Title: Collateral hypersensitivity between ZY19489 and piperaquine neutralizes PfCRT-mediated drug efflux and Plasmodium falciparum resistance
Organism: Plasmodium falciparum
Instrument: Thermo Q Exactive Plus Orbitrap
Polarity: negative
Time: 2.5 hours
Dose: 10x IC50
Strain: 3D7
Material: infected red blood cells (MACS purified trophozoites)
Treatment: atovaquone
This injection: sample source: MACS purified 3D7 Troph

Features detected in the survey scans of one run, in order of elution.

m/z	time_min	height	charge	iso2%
343.298	20.29	7.3e4	-	-
556.471	20.29	7.2e4	-	-
352.214	20.29	6.9e4	-	-
257.177	20.29	6.7e4	-	-
286.240	20.29	6.1e4	-	-
424.356	20.29	6.1e4	-	-
449.082	20.29	5.8e4	-	-
482.333	20.29	5.5e4	-	-
465.371	20.30	4.6e5	1	-
429.298	20.30	4.2e5	1	-
405.254	20.30	2.9e5	-	-
460.333	20.30	2.1e5	-	-
405.278	20.30	2.0e5	-	-
388.228	20.30	1.1e5	-	-
257.213	20.30	8.5e4	-	-
407.251	20.30	8.3e4	-	-
330.266	20.30	8.0e4	-	-
341.319	20.30	7.3e4	-	-
491.314	20.30	6.5e4	-	-
470.361	20.30	6.0e4	-	-
401.282	20.30	5.9e4	-	-
350.283	20.30	5.8e4	-	-
612.571	20.30	5.8e4	-	-
347.248	20.30	5.5e4	-	-
349.251	20.31	3.8e5	1	-
422.293	20.31	2.3e5	1	-
459.204	20.31	2.2e5	1	-
277.229	20.31	1.7e5	-	-
390.267	20.31	1.3e5	-	-
487.320	20.31	6.3e4	-	-
434.256	20.31	5.7e4	-	-
408.277	20.32	4.2e5	1	-
412.272	20.32	3.8e5	1	-
449.175	20.32	1.8e5	-	-
407.282	20.32	9.3e4	-	-
446.293	20.32	9.1e4	-	-
426.324	20.33	1.0e5	-	-
359.272	20.33	9.2e4	-	-
386.212	20.33	8.4e4	-	-
430.366	20.34	4.6e5	1	-
302.190	20.34	3.7e5	1	35
345.233	20.34	2.3e5	-	-
334.288	20.34	2.0e5	-	-
430.330	20.34	2.0e5	-	-
380.293	20.34	1.8e5	-	-
255.209	20.34	1.6e5	-	-
533.434	20.34	8.3e4	-	-
426.243	20.34	7.8e4	-	-
268.156	20.34	7.5e4	-	-
385.228	20.34	7.4e4	-	-
534.393	20.34	6.7e4	-	-
475.235	20.34	6.6e4	-	-
371.257	20.35	4.1e5	-	-
537.429	20.35	2.9e5	1	-
375.237	20.35	2.9e5	-	-
309.256	20.35	2.5e5	-	-
373.264	20.35	1.8e5	-	-
529.349	20.35	1.4e5	-	-
347.212	20.35	1.2e5	-	-
401.267	20.35	9.3e4	-	-
459.301	20.35	8.7e4	-	-
347.230	20.35	7.0e4	-	-
388.283	20.35	6.0e4	-	-
306.193	20.35	5.9e4	-	-
439.275	20.36	3.3e5	1	32
341.282	20.36	1.4e5	-	-
444.310	20.36	1.2e5	-	-
383.329	20.36	1.2e5	-	-
624.498	20.36	1.0e5	-	-
308.201	20.36	8.6e4	-	-
313.223	20.36	8.1e4	-	-
580.435	20.36	7.6e4	-	-
528.353	20.36	6.5e4	-	-
348.196	20.36	5.8e4	-	-
349.228	20.36	5.7e4	-	-
272.224	20.37	3.0e5	-	-
416.278	20.37	2.6e5	-	-
485.234	20.37	1.7e5	-	-
387.288	20.37	1.7e5	-	-
386.304	20.37	1.5e5	-	-
461.304	20.37	1.5e5	-	-
377.295	20.37	1.4e5	-	-
424.272	20.37	1.4e5	-	-
347.272	20.37	1.1e5	-	-
418.244	20.37	1.0e5	-	-
484.450	20.37	8.8e4	-	-
410.377	20.37	8.7e4	-	-
442.338	20.37	7.1e4	-	-
472.385	20.37	6.6e4	-	-
509.325	20.37	6.4e4	-	-
346.204	20.37	6.3e4	-	-
497.325	20.37	6.0e4	-	-
442.302	20.37	6.0e4	-	-
384.288	20.37	5.7e4	-	-
443.350	20.37	5.3e4	-	-
391.275	20.38	5.2e5	1	29
334.240	20.38	5.1e5	1	-
305.177	20.38	2.0e5	-	-
630.562	20.38	1.1e5	-	-
505.330	20.38	7.8e4	-	-
382.281	20.38	7.1e4	-	-
396.325	20.38	7.0e4	-	-
400.285	20.38	5.3e4	-	-
443.387	20.39	2.4e5	1	-
569.511	20.39	1.5e5	-	-
277.182	20.39	9.3e4	-	-
418.293	20.39	8.6e4	-	-
384.233	20.39	8.2e4	-	-
457.292	20.39	7.7e4	-	-
381.241	20.39	7.3e4	-	-
387.324	20.39	6.4e4	-	-
619.438	20.40	1.1e5	-	-
420.266	20.40	9.0e4	-	-
348.256	20.40	7.5e4	-	-
394.244	20.40	6.0e4	-	-
447.337	20.40	5.6e4	-	-
436.320	20.40	5.5e4	-	-
267.209	20.41	3.7e5	1	-
398.256	20.41	2.0e5	-	-
433.339	20.41	1.1e5	-	-
431.342	20.42	3.2e5	-	-
457.330	20.42	2.3e5	1	-
456.391	20.42	2.1e5	-	-
307.160	20.42	1.6e5	-	-
416.303	20.42	1.4e5	-	-
410.304	20.42	1.0e5	-	-
395.366	20.42	6.8e4	-	-
331.240	20.42	6.5e4	-	-
544.471	20.42	5.9e4	-	-
397.272	20.43	4.5e5	-	-
568.508	20.43	4.3e5	-	-
262.182	20.43	4.2e5	1	-
346.261	20.43	3.9e5	1	-
424.345	20.43	2.9e5	1	-
408.260	20.43	1.5e5	-	-
370.273	20.43	1.1e5	-	-
291.180	20.43	8.6e4	-	-
359.293	20.43	6.0e4	-	-
466.319	20.43	5.8e4	-	-
428.267	20.43	5.2e4	-	-
353.319	20.43	5.5e5	1	-
392.246	20.43	2.9e5	1	-
389.292	20.43	1.9e5	-	-
336.303	20.43	1.5e5	-	-
417.299	20.43	1.1e5	-	-
460.291	20.43	8.2e4	-	-
525.429	20.43	7.0e4	-	-
479.314	20.44	4.6e5	1	-
320.224	20.44	3.6e5	1	-
466.367	20.44	2.8e5	1	-
451.356	20.44	2.0e5	1	-
491.361	20.44	1.1e5	-	-
297.256	20.44	1.1e5	-	-
407.264	20.44	7.9e4	-	-
320.183	20.44	5.7e4	-	-
375.244	20.45	3.7e5	1	37
333.233	20.45	1.9e5	-	-
445.322	20.45	1.4e5	-	-
424.392	20.45	9.8e4	-	-
315.255	20.45	9.6e4	-	-
432.346	20.45	8.5e4	-	-
386.276	20.45	7.8e4	-	-
335.230	20.45	6.8e4	-	-
304.193	20.45	6.5e4	-	-
279.245	20.45	5.8e4	-	-
498.357	20.45	5.7e4	-	-
526.461	20.46	3.8e5	1	-
411.324	20.46	1.9e5	1	-
420.277	20.46	1.2e5	-	-
441.291	20.46	1.1e5	-	-
364.262	20.46	9.0e4	-	-
486.429	20.46	7.6e4	-	-
413.376	20.46	7.2e4	-	-
381.314	20.46	7.2e4	-	-
441.254	20.46	7.0e4	-	-
257.213	20.46	6.8e4	-	-
442.330	20.46	5.6e4	-	-
422.340	20.46	5.3e4	-	-
391.298	20.46	5.2e4	-	-
465.299	20.47	4.0e5	1	-
385.345	20.47	1.8e5	1	-
508.413	20.47	9.1e4	-	-
463.330	20.47	5.2e4	-	-
437.340	20.48	2.9e5	1	-
298.240	20.48	1.9e5	-	-
400.272	20.48	8.1e4	-	-
323.272	20.48	7.6e4	-	-
495.309	20.48	5.3e4	-	-
374.235	20.49	1.4e5	1	-
333.228	20.49	1.0e5	-	-
300.239	20.49	5.9e4	-	-
335.212	20.50	3.0e5	1	33
405.315	20.50	2.9e5	1	-
554.492	20.50	1.7e5	1	-
384.277	20.50	1.5e5	-	-
410.366	20.50	8.9e4	-	-
394.334	20.50	7.0e4	-	-
321.220	20.50	6.6e4	-	-
301.251	20.50	5.6e4	-	-
404.319	20.50	5.5e4	-	-
404.282	20.51	3.8e5	1	-
554.529	20.51	2.5e5	1	-
362.235	20.51	1.8e5	-	-
462.306	20.51	1.4e5	-	-
491.351	20.51	1.2e5	-	-
414.335	20.51	1.1e5	-	-
454.356	20.51	8.4e4	-	-
523.377	20.52	5.3e5	1	-
419.294	20.52	4.3e5	-	-
463.302	20.52	2.6e5	-	-
254.250	20.52	2.5e5	-	-
440.259	20.52	2.5e5	1	35
423.288	20.52	2.3e5	1	-
372.277	20.52	1.5e5	-	-
537.393	20.52	1.4e5	-	-
449.341	20.52	1.2e5	-	-
400.308	20.52	1.2e5	-	-
254.177	20.52	1.0e5	-	-
531.365	20.52	8.5e4	-	-
410.293	20.52	8.0e4	-	-
372.233	20.52	7.8e4	-	-
404.223	20.52	7.4e4	-	-
393.255	20.52	6.5e4	-	-
442.294	20.52	6.2e4	-	-
391.262	20.52	6.0e4	-	-
356.265	20.52	5.4e4	-	-
441.371	20.53	2.4e5	1	-
326.199	20.53	2.0e5	-	-
250.182	20.53	1.7e5	-	-
494.398	20.53	1.6e5	-	-
375.280	20.53	9.1e4	-	-
369.249	20.53	8.1e4	-	-
362.271	20.53	7.6e4	-	-
295.240	20.53	5.9e4	-	-
428.267	20.53	5.7e4	-	-
313.182	20.54	3.3e5	1	-
378.230	20.54	1.7e5	-	-
316.170	20.54	1.1e5	-	-
507.346	20.54	8.7e4	-	-
540.403	20.54	5.5e4	-	-
407.293	20.55	3.0e5	1	-
493.330	20.55	1.2e5	-	-
475.320	20.55	1.0e5	-	-
322.204	20.55	8.4e4	-	-
408.241	20.55	6.0e4	-	-
433.358	20.55	5.6e4	-	-
371.329	20.56	2.5e5	1	-
373.264	20.56	1.9e5	-	-
401.259	20.56	1.8e5	-	-
437.377	20.56	9.2e4	-	-
375.261	20.56	6.4e4	-	-
403.256	20.56	5.5e4	-	-
443.270	20.56	5.3e4	-	-
414.299	20.57	5.4e5	1	-
433.309	20.57	2.4e5	1	-
467.314	20.57	1.4e5	-	-
305.177	20.57	1.4e5	-	-
299.224	20.57	7.3e4	-	-
436.291	20.57	6.6e4	-	-
469.285	20.57	6.0e4	-	-
334.204	20.57	5.7e4	-	-
446.276	20.58	4.3e5	1	-
445.279	20.58	2.2e5	-	-
398.293	20.58	2.1e5	-	-
389.283	20.58	1.9e5	1	29
372.241	20.58	1.4e5	-	-
536.409	20.58	1.1e5	-	-
485.385	20.58	9.4e4	-	-
399.361	20.58	9.0e4	-	-
426.288	20.58	8.4e4	-	-
320.201	20.58	7.9e4	-	-
374.248	20.58	7.3e4	-	-
477.371	20.58	7.0e4	-	-
422.255	20.58	5.5e4	-	-
366.267	20.59	2.0e5	1	-
447.325	20.59	1.1e5	-	-
447.309	20.59	6.0e4	-	-
439.275	20.60	1.4e5	-	-
535.377	20.60	7.4e4	-	-
407.251	20.60	6.1e4	-	-
263.166	20.60	5.4e4	-	-
460.309	20.60	5.2e4	-	-
271.229	20.61	4.7e5	1	-
429.371	20.61	1.6e5	1	-
468.346	20.61	9.1e4	-	-
676.166	20.61	7.8e4	-	-
417.335	20.62	6.0e4	-	-
477.335	20.63	3.1e5	1	-
353.319	20.63	2.8e5	1	-
399.305	20.63	2.7e5	-	-
452.388	20.63	2.4e5	1	-
429.327	20.63	1.4e5	-	-
533.434	20.63	7.6e4	-	-
540.476	20.63	5.9e4	-	-
547.360	20.63	5.9e4	-	-
524.445	20.63	5.4e4	-	-
362.248	20.63	5.3e4	-	-
473.220	20.64	4.2e5	1	-
256.193	20.64	2.2e5	-	-
439.356	20.64	1.8e5	1	-
433.249	20.64	1.4e5	-	-
454.331	20.64	9.6e4	-	-
402.288	20.64	9.1e4	-	-
556.435	20.64	9.0e4	-	-
349.228	20.64	6.1e4	-	-
499.433	20.65	9.6e4	-	-
363.303	20.65	7.2e4	-	-
344.225	20.65	5.5e4	-	-
420.361	20.66	1.8e5	-	-
390.340	20.66	1.1e5	-	-
428.259	20.66	1.0e5	-	-
471.265	20.66	6.1e4	-	-
322.240	20.67	2.7e5	1	-
455.270	20.67	1.1e5	-	-
452.304	20.67	9.1e4	-	-
332.261	20.67	8.3e4	-	-
402.307	20.67	8.3e4	-	-
461.325	20.67	6.0e4	-	-
347.272	20.67	5.2e4	-	-
309.175	20.68	3.9e5	1	-
498.430	20.68	3.5e5	-	-
440.315	20.68	1.6e5	-	-
438.288	20.68	1.1e5	-	-
261.198	20.68	8.1e4	-	-
410.341	20.68	6.2e4	-	-
472.414	20.68	6.1e4	-	-
350.319	20.68	5.3e4	-	-
476.292	20.68	5.3e4	-	-
421.309	20.69	3.7e5	-	-
443.314	20.69	1.6e5	-	-
493.366	20.69	1.3e5	-	-
297.245	20.69	1.1e5	-	-
455.387	20.70	5.1e5	1	-
252.161	20.70	2.5e5	-	-
447.363	20.70	1.6e5	-	-
403.239	20.70	1.5e5	-	-
333.256	20.70	1.1e5	-	-
489.335	20.70	7.0e4	-	-
545.344	20.70	5.7e4	-	-
328.251	20.71	3.7e5	1	-
348.256	20.71	3.7e5	1	-
393.314	20.71	1.3e5	-	-
331.242	20.71	1.2e5	-	-
485.281	20.71	1.2e5	-	-
375.250	20.71	8.8e4	-	-
433.358	20.71	8.2e4	-	-
460.370	20.71	7.9e4	-	-
384.289	20.71	7.3e4	-	-
394.275	20.71	7.3e4	-	-
329.282	20.71	7.1e4	-	-
283.219	20.71	6.6e4	-	-
561.448	20.71	5.3e4	-	-
554.419	20.71	5.3e4	-	-
449.304	20.72	4.7e5	-	-
369.314	20.72	1.1e5	-	-
309.256	20.72	7.6e4	-	-
442.331	20.72	5.4e4	-	-
279.165	20.73	4.3e5	1	-
391.275	20.73	4.2e5	1	31
464.304	20.73	3.1e5	1	-
440.259	20.73	1.2e5	-	-
470.398	20.73	6.8e4	-	-
363.267	20.74	2.1e5	1	-
390.291	20.74	1.8e5	-	-
354.314	20.74	1.4e5	-	-
450.288	20.74	1.3e5	-	-
362.248	20.74	1.3e5	-	-
390.249	20.74	8.6e4	-	-
388.228	20.74	7.4e4	-	-
272.224	20.74	7.0e4	-	-
487.358	20.74	6.7e4	-	-
473.325	20.74	6.3e4	-	-
470.370	20.74	6.2e4	-	-
555.532	20.74	5.7e4	-	-
306.245	20.74	5.6e4	-	-
392.288	20.74	5.5e4	-	-
415.356	20.75	3.5e5	1	-
264.198	20.75	3.3e5	1	-
531.457	20.75	1.8e5	1	-
467.387	20.75	1.5e5	1	-
400.320	20.75	6.7e4	-	-
430.283	20.76	2.3e5	1	-
445.309	20.76	1.2e5	-	-
377.267	20.76	8.6e4	-	-
487.377	20.76	5.8e4	-	-
508.414	20.76	5.6e4	-	-
420.325	20.76	5.2e4	-	-
361.264	20.77	5.0e5	1	31
373.272	20.77	4.4e5	1	-
325.287	20.77	2.7e5	1	-
390.267	20.77	1.7e5	-	-
480.455	20.77	1.6e5	1	-
528.476	20.77	9.9e4	-	-
509.434	20.77	9.4e4	-	-
449.188	20.77	8.5e4	-	-
401.283	20.77	6.4e4	-	-
317.213	20.77	5.6e4	-	-
547.359	20.78	2.5e5	1	-
414.288	20.78	1.4e5	-	-
461.317	20.78	1.3e5	-	-
